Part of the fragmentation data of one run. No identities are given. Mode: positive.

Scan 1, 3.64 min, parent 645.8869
Top:
89.0585, 133.0848, 645.8880
High:
166.0863, 221.1360, 634.8983, 635.4020, 637.3741, 643.4103, 643.9047

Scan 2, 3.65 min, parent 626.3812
Top:
623.0347
High:
89.0587, 133.0844, 221.1375, 624.0357
Mid:
155.0973, 177.1101, 243.1510, 265.1639, 623.8688

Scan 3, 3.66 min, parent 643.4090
Top:
89.0581, 133.0827, 166.0912, 635.3865, 643.4081
High:
131.0691, 144.0785, 177.1086, 634.8887, 637.3801

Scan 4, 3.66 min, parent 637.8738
Top:
89.0581, 133.0849, 177.1103
High:
87.0428, 188.1037, 221.1372, 232.1264, 265.1652, 635.3263, 637.8715

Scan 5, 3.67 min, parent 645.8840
Top:
89.0582, 133.0833
High:
177.1132, 221.1404, 265.1619, 643.4121, 645.8823
Mid:
134.0895, 175.0971, 634.9008

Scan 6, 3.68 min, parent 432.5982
Top:
89.0583, 133.0854
High:
102.0666, 124.0803, 177.1107
Mid:
80.0539, 155.0982, 166.0908, 186.1207, 221.1423

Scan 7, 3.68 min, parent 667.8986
Top:
89.0578, 133.0858, 667.8953
High:
177.1098, 656.9075, 657.4051, 659.8831, 665.4249, 665.9227
Mid:
659.3888

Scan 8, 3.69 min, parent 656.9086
Top:
89.0590, 133.0837, 177.1108, 655.3530
High:
276.1566
Mid:
134.0907, 144.0736, 222.1480, 654.4391, 656.9080

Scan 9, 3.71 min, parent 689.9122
Top:
89.0579, 689.9115
High:
133.0823, 177.1090, 243.1571, 678.9244, 681.3998, 681.8919, 687.4258, 687.9402

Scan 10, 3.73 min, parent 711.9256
Top:
89.0596, 133.0848, 709.4455, 711.9290
High:
177.1106, 701.4347, 709.9442
Mid:
90.0628, 144.0769, 299.1652

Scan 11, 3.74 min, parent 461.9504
Top:
89.0586, 133.0849
High:
80.0526, 102.0667, 146.0936, 155.0963, 166.0859, 177.1104
Mid:
124.0791, 221.1310

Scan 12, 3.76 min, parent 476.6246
Top:
89.0580, 133.0858, 177.1108
High:
80.0525, 124.0792, 146.0939, 155.0964, 199.1250, 221.1380
Mid:
131.0701

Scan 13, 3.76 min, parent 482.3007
Top:
89.0574, 133.0835
High:
166.0884, 177.1080
Mid:
80.0516, 103.0340, 124.0776, 144.0751, 193.1173, 199.1224

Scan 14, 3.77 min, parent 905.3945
Top:
905.3920
Mid:
343.1470, 387.1123, 597.2252, 735.7434, 751.4110, 802.5850, 813.3721, 902.5262, 903.3898

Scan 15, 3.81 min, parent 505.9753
Top:
89.0585, 133.0844, 155.0962, 177.1110
High:
102.0651, 124.0802, 199.1245, 221.1376, 254.1389, 503.3056

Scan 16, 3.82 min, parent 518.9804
Top:
89.0587, 124.0805, 133.0849, 177.1094
High:
102.0659, 144.0773, 155.0952, 210.1147, 221.1381
Mid:
166.0900

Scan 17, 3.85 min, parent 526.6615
Top:
89.0582, 133.0849, 177.1111
High:
124.0782, 221.1409
Mid:
103.0379, 144.0683, 155.0969, 188.1047, 505.2095

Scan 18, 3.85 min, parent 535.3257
Top:
89.0584, 133.0880
High:
146.0887, 155.0985
Mid:
80.0538, 87.0422, 168.1057, 177.1111, 263.1596, 533.3062

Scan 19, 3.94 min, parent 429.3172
Top:
429.3179
High:
276.1227, 310.1638, 395.2443, 426.3074, 427.2964
Mid:
205.1949, 295.1165, 320.1013, 427.2490

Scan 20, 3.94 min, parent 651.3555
Top:
651.3638
High:
133.0845
Mid:
177.1090, 215.1297, 221.1359, 373.6591, 563.1567, 643.6343, 649.2147, 649.3465

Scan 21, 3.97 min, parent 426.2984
Top:
128.0719, 426.2955
High:
161.1311, 383.2163
Mid:
112.0715, 138.0887, 267.1683, 356.1589, 392.3040, 424.2395

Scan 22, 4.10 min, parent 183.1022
Top:
183.0996
High:
141.9582
Mid:
97.9697, 113.9615, 127.0383, 131.0638, 147.0146, 159.9723, 161.0958, 168.0921

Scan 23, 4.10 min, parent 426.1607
Top:
161.1308, 175.1085, 175.1342, 255.1463, 353.1979, 367.2482, 403.1437, 419.1174, 424.2663, 424.2992

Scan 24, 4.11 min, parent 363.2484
Top:
363.2499
Mid:
121.0663, 185.1320, 195.1353, 199.0666, 285.1411, 315.1188, 325.2191, 346.1810, 347.1363

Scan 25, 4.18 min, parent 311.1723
Top:
171.0104
High:
185.0281
Mid:
117.0673, 133.1064, 144.0928, 186.0668, 199.0372, 213.0601, 245.0718, 309.1489

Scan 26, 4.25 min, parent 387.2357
Top:
387.2344
Mid:
81.0327, 160.0630, 179.0866, 209.1184, 226.1432, 297.1812, 349.7158, 368.1905, 385.3460

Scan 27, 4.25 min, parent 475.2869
Top:
475.2862
Mid:
184.0721, 265.1794, 332.1931, 345.2248, 347.2622, 437.3226, 454.3221, 455.3376, 458.3586

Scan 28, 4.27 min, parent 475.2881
Top:
475.2886
Mid:
146.0681, 324.1048, 419.3290, 431.1488, 454.3282, 455.3354, 458.3593, 473.2515, 473.3478

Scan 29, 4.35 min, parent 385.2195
Top:
385.2206
Mid:
84.0092, 97.0637, 138.1321, 201.0326, 211.1138, 229.1471, 255.1256, 257.0793, 365.2298

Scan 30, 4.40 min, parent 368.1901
Top:
132.0110, 308.1647, 315.1901, 322.1859
High:
171.0100, 192.0297, 307.1522, 309.1603, 343.1955, 349.2499

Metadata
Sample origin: Homo sapiens
Mass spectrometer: maXis
Preparation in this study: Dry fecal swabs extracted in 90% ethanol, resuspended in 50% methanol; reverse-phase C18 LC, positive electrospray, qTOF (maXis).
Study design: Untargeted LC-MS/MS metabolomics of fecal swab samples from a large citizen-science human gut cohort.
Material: feces
Extract: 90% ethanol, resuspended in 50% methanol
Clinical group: unhealthy (not otherwise specified)
Title: AmericanGut3K dataset
